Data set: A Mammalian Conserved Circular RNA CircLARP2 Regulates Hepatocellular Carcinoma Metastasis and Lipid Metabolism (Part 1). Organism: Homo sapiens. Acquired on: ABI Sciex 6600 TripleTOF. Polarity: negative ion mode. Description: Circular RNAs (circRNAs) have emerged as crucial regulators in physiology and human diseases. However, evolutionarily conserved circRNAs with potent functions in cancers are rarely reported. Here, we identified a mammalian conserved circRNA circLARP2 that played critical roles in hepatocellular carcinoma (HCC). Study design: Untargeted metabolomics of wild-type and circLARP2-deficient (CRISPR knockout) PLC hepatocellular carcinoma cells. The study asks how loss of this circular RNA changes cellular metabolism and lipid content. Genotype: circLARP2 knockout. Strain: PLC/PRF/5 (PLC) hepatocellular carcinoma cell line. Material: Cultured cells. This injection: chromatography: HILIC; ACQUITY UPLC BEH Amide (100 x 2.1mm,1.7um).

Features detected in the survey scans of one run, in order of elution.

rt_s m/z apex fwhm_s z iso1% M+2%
2 166.014 1.2e3 1 - - -
3 233.153 3.2e3 1 - - -
4 283.266 1.9e3 5 - - -
4 233.157 3.4e3 4 - - -
5 248.969 2.6e3 3 - - -
5 227.203 1.4e3 5 1 14 -
6 154.947 1.7e3 20 - - -
7 250.142 1.8e3 5 - - -
8 152.033 1.5e3 5 - - -
8 172.957 1.2e3 19 - - -
8 227.199 1.2e3 3 1 21 -
8 134.896 1.6e3 6 - - -
8 114.935 1.2e3 16 - - -
9 99.924 3.4e3 5 - - -
9 122.033 1.3e3 7 - - -
9 239.124 1.2e3 3 - - -
10 289.901 1.1e3 12 - - -
10 219.175 1.6e3 11 - - -
12 255.231 3.2e3 8 - - -
12 305.082 2.5e3 3 - - -
12 138.021 2.4e3 5 - - -
12 196.008 1.1e3 6 - - -
13 213.183 1.1e3 3 - - -
14 183.002 1.6e3 6 - - -
14 239.126 1.3e3 14 - - -
15 152.034 1.9e3 2 - - -
15 231.943 2.6e3 15 - - -
16 213.053 2.9e3 3 - - -
16 119.946 1.3e3 13 - - -
16 172.957 1.2e3 19 - - -
16 233.153 3.1e3 12 - - -
16 89.024 1.3e3 21 - - -
16 250.146 1.9e3 4 - - -
17 248.971 3.2e3 11 - - -
17 135.969 2.6e3 2 - - -
18 196.011 1.5e3 14 - - -
18 227.203 1.4e3 17 - - -
18 158.126 1.6e3 12 - - -
18 220.143 1.7e3 5 - - -
19 149.023 1.3e3 9 - - -
19 141.924 1.2e3 2 - - -
19 152.033 1.8e3 4 1 12 -
19 219.174 1.5e3 23 - - -
19 129.094 1.2e3 5 - - -
19 172.141 1.1e3 12 - - -
19 223.028 1.6e3 8 - - -
20 664.068 3.0e3 4 - - -
21 283.107 8.8e3 3 - - -
21 100.946 4.6e3 3 - - -
21 255.230 3.2e3 5 - - -
21 138.019 3.2e3 13 1 15 -
21 82.954 1.6e3 3 - - -
21 221.083 1.6e3 5 - - -
21 259.952 2.9e3 6 - - -
21 245.082 1.8e3 5 - - -
21 239.067 1.6e3 5 - - -
22 692.125 5.3e3 5 1 59 -
23 188.010 8.8e3 3 - - -
23 257.048 7.5e3 4 1 23 -
23 369.044 7.0e3 3 - - -
23 378.155 4.2e3 3 - - -
23 197.019 3.7e3 5 - - -
23 422.223 3.5e3 5 - - -
23 271.986 3.4e3 3 - - -
23 347.225 2.2e3 3 - - -
23 218.979 1.9e3 4 - - -
23 279.164 1.4e3 3 - - -
23 211.033 1.4e3 5 - - -
23 391.168 1.1e3 4 - - -
23 503.189 1.1e3 6 - - -
23 203.002 8.3e3 6 - - -
23 338.206 7.7e3 5 - - -
23 349.241 5.2e3 5 1 22 -
23 107.049 5.0e3 4 - - -
23 217.016 4.2e3 4 - - -
23 347.150 2.7e3 5 - - -
23 383.234 2.4e3 3 - - -
23 463.288 2.0e3 4 - - -
23 215.074 1.7e3 5 - - -
24 189.047 9.2e3 3 1 5 -
24 183.005 7.7e3 5 - - -
24 115.020 4.5e3 3 - - -
24 93.035 2.9e3 5 - - -
24 152.037 2.2e3 11 - - -
24 379.066 1.9e3 3 1 25 -
24 393.040 1.2e3 3 - - -
24 435.203 1.1e3 4 - - -
25 279.124 2.5e3 5 - - -
25 253.075 2.4e3 3 - - -
25 395.247 1.8e3 4 - - -
25 273.043 7.6e3 3 1 15 -
25 481.300 6.6e3 3 1 24 -
25 226.018 6.1e3 5 1 17 -
25 181.053 2.3e3 3 - - -
25 493.264 2.1e3 3 - - -
25 482.302 2.0e3 5 - - -
25 182.011 1.3e3 5 - - -
25 687.374 1.1e3 3 - - -
26 349.208 6.3e3 3 - - -
26 213.963 5.9e3 3 - - -
26 424.176 5.9e3 3 - - -
26 417.213 5.0e3 3 - - -
26 407.187 4.3e3 3 - - -
26 99.925 4.0e3 15 - - -
26 249.147 3.7e3 2 - - -
26 383.144 2.7e3 3 - - -
26 673.363 2.5e3 3 - - -
26 315.137 2.0e3 3 - - -
26 459.272 1.8e3 3 - - -
26 447.090 1.8e3 5 - - -
26 411.165 1.5e3 5 - - -
26 338.136 1.4e3 5 - - -
26 324.167 1.3e3 3 - - -
27 323.163 1.8e3 5 - - -
27 153.023 6.9e3 7 - - -
27 346.175 4.6e3 3 - - -
27 819.489 4.1e3 4 - - -
27 646.346 3.1e3 6 - - -
27 299.149 1.9e3 6 - - -
27 495.332 1.6e3 4 - - -
27 821.481 1.3e3 4 - - -
27 700.482 1.1e3 5 - - -
28 68.786 4.9e3 7 - - -
28 249.965 3.2e3 3 - - -
28 397.158 1.8e3 7 - - -
28 134.894 1.7e3 5 - - -
28 557.339 1.5e3 5 - - -
29 459.324 6.9e3 4 - - -
29 585.217 3.4e3 4 - - -
29 416.048 2.4e3 8 - - -
29 449.295 3.8e3 3 - - -
29 132.868 3.1e3 4 - - -
29 404.267 2.3e3 4 - - -
29 384.936 2.3e3 4 - - -
29 197.963 2.1e3 5 - - -
29 165.039 1.4e3 4 - - -
30 580.337 6.6e3 4 - - -
30 301.164 4.9e3 2 - - -
30 573.334 4.0e3 3 - - -
30 198.006 3.7e3 7 - - -
30 541.213 3.1e3 2 - - -
30 118.902 2.5e3 4 - - -
30 655.420 2.0e3 5 - - -
31 188.984 8.4e3 4 - - -
31 242.012 4.8e3 5 - - -
31 99.926 4.7e3 5 - - -
31 132.047 2.3e3 3 - - -
31 437.261 2.1e3 3 - - -
31 252.068 1.7e3 5 - - -
32 305.217 7.1e3 4 - - -
32 397.222 4.1e3 4 - - -
32 100.933 3.2e3 7 - - -
32 278.187 2.6e3 4 - - -
32 292.203 2.4e3 3 - - -
32 497.292 1.3e3 9 - - -
32 227.126 8.4e3 5 - - -
32 66.959 8.2e3 3 - - -
32 354.054 7.4e3 5 - - -
32 96.960 6.8e3 4 - - -
32 114.934 2.4e3 7 - - -
32 129.054 1.7e3 3 - - -
33 495.281 3.7e3 3 - - -
33 537.324 3.7e3 5 - - -
34 301.218 9.5e3 3 - - -
34 121.029 7.0e3 3 - - -
34 171.012 6.8e3 3 - - -
34 79.957 5.5e3 7 - - -
34 181.034 4.9e3 3 - - -
34 299.258 4.6e3 3 - - -
34 511.271 4.4e3 2 - - -
34 185.154 9.4e3 3 - - -
34 213.183 9.3e3 5 - - -
34 411.269 8.4e3 2 - - -
34 220.147 6.6e3 4 - - -
34 254.439 6.5e3 3 - - -
34 110.957 5.6e3 9 - - -
34 421.273 4.7e3 2 - - -
34 391.214 4.5e3 3 - - -
34 183.139 4.0e3 5 - - -
34 303.228 3.9e3 3 - - -
34 138.018 3.6e3 11 - - -
34 733.504 3.0e3 3 - - -
35 795.540 6.0e3 3 - - -
35 761.527 3.6e3 3 - - -
35 801.573 3.1e3 3 - - -
35 375.179 2.3e3 4 - - -
35 869.576 2.0e3 4 - - -
36 750.540 9.3e3 5 - - -
36 749.531 9.0e3 3 - - -
36 805.583 7.4e3 3 - - -
36 864.579 3.1e3 3 - - -
36 725.533 2.9e3 3 - - -
36 808.555 2.2e3 4 - - -
36 700.529 8.6e3 5 - - -
36 848.591 5.6e3 4 1 57 47
36 720.504 5.3e3 4 1 60 -
36 726.544 4.6e3 3 - - -
36 672.494 4.6e3 5 - - -
36 673.489 2.7e3 3 - - -
36 686.476 2.5e3 4 - - -
36 662.477 2.3e3 4 - - -
36 872.572 2.3e3 4 - - -
36 704.526 1.8e3 4 - - -
36 719.535 1.6e3 5 - - -
36 671.471 1.4e3 3 - - -
37 690.505 6.2e3 4 - - -
37 555.277 2.9e3 3 1 38 -
37 510.293 2.4e3 5 - - -
37 511.298 1.7e3 3 - - -
37 834.569 1.6e3 3 - - -
38 509.282 6.7e3 6 - - -
38 888.636 4.9e3 4 - - -
38 301.157 3.5e3 3 - - -
38 141.016 3.0e3 12 - - -
38 61.019 2.9e3 11 - - -
38 886.617 1.7e3 3 1 64 -
38 473.278 1.6e3 4 - - -
38 827.522 1.3e3 6 - - -
38 799.495 1.1e3 3 - - -
38 915.658 1.1e3 4 - - -
38 889.652 3.0e3 5 - - -
38 861.607 2.3e3 4 1 51 -
38 634.414 1.8e3 4 - - -
38 708.451 1.5e3 5 - - -
38 831.496 1.4e3 5 - - -
39 281.099 7.1e3 3 - - -
39 736.528 5.3e3 5 - - -
39 351.030 3.8e3 6 - - -
39 452.283 1.1e3 5 - - -
40 685.529 7.4e3 4 1 49 -
40 355.051 6.8e3 4 - - -
40 832.624 6.1e3 6 - - -
40 736.516 5.6e3 5 - - -
40 750.546 5.0e3 3 1 51 -
40 79.957 4.5e3 14 - - -
40 659.516 4.2e3 5 - - -
40 733.554 3.9e3 3 - - -
40 673.532 3.8e3 4 1 42 -
40 385.255 3.1e3 4 - - -
40 829.614 2.1e3 3 - - -
40 152.037 1.8e3 5 - - -
40 616.472 1.6e3 3 - - -
40 188.111 1.3e3 5 - - -
40 785.518 1.3e3 3 - - -
40 62.986 3.3e3 9 - - -
40 250.142 1.7e3 14 - - -
40 185.030 1.5e3 2 - - -
40 153.980 1.5e3 3 - - -
41 63.992 5.2e3 12 - - -
41 340.211 3.7e3 3 - - -
41 242.174 1.7e3 5 - - -
41 242.224 1.3e3 5 - - -
41 136.893 1.2e3 9 - - -
41 267.231 1.2e3 4 - - -
41 1073.629 1.1e3 5 1 67 -
41 456.038 9.4e3 5 1 22 -
41 281.249 8.9e3 8 - - -
41 241.216 8.3e3 6 - - -
41 279.235 4.5e3 4 - - -
41 269.246 3.6e3 4 - - -
41 248.972 3.1e3 9 - - -
41 365.268 2.5e3 5 - - -
41 254.437 2.0e3 4 - - -
41 155.060 1.9e3 17 - - -
41 434.232 1.8e3 4 - - -
41 566.351 1.8e3 11 - - -
41 280.239 1.8e3 4 - - -
41 574.085 1.6e3 4 - - -
41 495.282 1.5e3 6 - - -
41 353.204 1.5e3 7 - - -
41 765.115 1.3e3 3 - - -
42 204.981 6.1e3 8 - - -
42 339.203 5.2e3 11 - - -
42 265.148 4.8e3 12 - - -
42 265.012 4.0e3 7 - - -
42 221.012 2.7e3 11 - - -
42 213.186 2.7e3 7 - - -
42 393.039 2.4e3 4 - - -
42 187.008 2.3e3 3 - - -
42 561.490 1.9e3 5 - - -
42 93.034 1.6e3 9 - - -
42 295.227 1.2e3 9 - - -
42 369.903 1.2e3 3 - - -
42 431.013 1.1e3 11 - - -
43 388.254 9.6e3 6 - - -
43 146.965 5.2e3 19 - - -
43 339.196 3.9e3 11 - - -
43 311.165 3.5e3 5 - - -
43 183.139 3.3e3 30 - - -
43 171.013 3.1e3 5 - - -
43 435.341 2.4e3 3 - - -
43 96.959 2.3e3 28 - - -
43 137.024 2.2e3 10 - - -
43 282.248 2.2e3 7 - - -
43 196.009 2.0e3 9 - - -
43 76.971 1.6e3 4 - - -
43 116.072 1.5e3 6 - - -
43 473.283 1.4e3 11 - - -
43 70.002 1.2e3 4 - - -
43 195.139 9.3e3 5 - - -
43 418.323 6.1e3 17 - - -
43 277.019 2.3e3 7 - - -
43 183.005 1.4e3 8 - - -
43 338.240 1.3e3 7 - - -
43 337.314 1.3e3 11 - - -
43 408.279 1.2e3 11 - - -
44 144.046 3.3e3 15 - - -
44 227.126 1.8e3 8 - - -
44 362.235 1.7e3 5 - - -
44 297.247 1.5e3 11 - - -
44 351.221 1.5e3 7 - - -
44 523.104 1.5e3 11 1 38 -
45 185.155 7.1e3 5 - - -
45 263.022 5.0e3 7 1 17 -
45 483.168 4.8e3 7 1 23 -
45 236.103 3.9e3 6 - - -
45 192.047 3.8e3 4 - - -
45 429.019 1.7e3 6 - - -
45 465.299 1.6e3 7 - - -
45 395.277 1.5e3 6 - - -
45 113.986 1.3e3 5 - - -
45 172.140 2.9e3 5 - - -
45 393.281 2.9e3 10 - - -
45 269.213 2.0e3 8 - - -
45 95.951 1.8e3 13 - - -
45 128.051 1.5e3 13 - - -
45 242.174 1.3e3 8 - - -
45 360.225 1.3e3 5 - - -
45 386.079 1.2e3 4 - - -
45 487.396 1.1e3 7 - - -
46 415.320 4.8e3 4 1 20 -
46 159.064 2.8e3 32 - - -
46 99.927 2.7e3 7 - - -
46 223.030 1.7e3 13 - - -
46 332.077 1.3e3 9 - - -
47 515.427 4.6e3 5 - - -
47 156.638 2.6e3 5 - - -
47 379.213 1.9e3 9 - - -
47 463.376 1.3e3 7 - - -
47 146.024 1.3e3 32 - - -
47 337.235 8.7e3 10 - - -
47 309.168 7.8e3 6 1 20 -
47 213.149 1.3e3 14 - - -
47 240.129 1.1e3 4 - - -
48 181.996 2.2e3 12 - - -
49 356.063 5.2e3 7 - - -
49 214.033 4.2e3 15 - - -
49 365.118 2.6e3 11 - - -
49 294.176 2.1e3 5 - - -
49 152.036 1.7e3 25 - - -
49 376.033 1.3e3 10 - - -
49 172.042 1.2e3 7 - - -
49 365.267 1.1e3 7 - - -
49 165.056 1.1e3 5 - - -
49 419.324 1.1e3 5 - - -
49 258.006 1.1e3 9 - - -
50 101.059 3.2e3 6 - - -
50 386.072 1.5e3 9 - - -
50 507.107 1.3e3 10 - - -
50 149.024 1.2e3 5 - - -
50 391.003 1.1e3 7 - - -
51 745.560 1.9e3 14 - - -
51 376.031 1.5e3 3 - - -
51 774.548 1.4e3 7 - - -
51 743.544 1.2e3 7 - - -
51 889.643 1.2e3 10 - - -
52 166.051 1.5e3 17 - - -
52 76.970 1.3e3 9 - - -
52 453.999 1.1e3 7 - - -
53 433.147 1.5e3 7 - - -
53 180.068 1.3e3 4 - - -
53 192.046 3.3e3 5 - - -
53 148.041 3.0e3 23 - - -
53 187.014 2.8e3 24 - - -
53 819.526 2.1e3 10 - - -
53 790.561 1.9e3 19 - - -
53 439.024 1.7e3 5 - - -
53 774.539 1.7e3 20 - - -
53 401.035 1.1e3 4 - - -
54 287.141 2.1e3 9 - - -
54 888.636 1.8e3 22 - - -
54 141.017 1.5e3 9 - - -
54 260.035 1.2e3 13 - - -
55 282.103 3.9e3 11 1 22 -
55 527.077 1.7e3 17 - - -
55 747.519 1.6e3 18 - - -
55 819.597 1.4e3 13 - - -
55 820.539 1.2e3 8 - - -
55 731.093 1.1e3 7 - - -
55 375.030 8.5e3 15 - - -
55 352.037 2.3e3 21 - - -
56 149.025 1.5e3 3 - - -
56 565.345 1.1e3 4 - - -
56 860.602 1.1e3 7 - - -
57 485.136 1.2e3 17 - - -
57 357.051 1.2e3 4 - - -
57 743.553 1.1e3 7 - - -
57 351.034 7.2e3 19 - - -
57 99.925 5.1e3 37 - - -
57 773.535 2.4e3 15 - - -
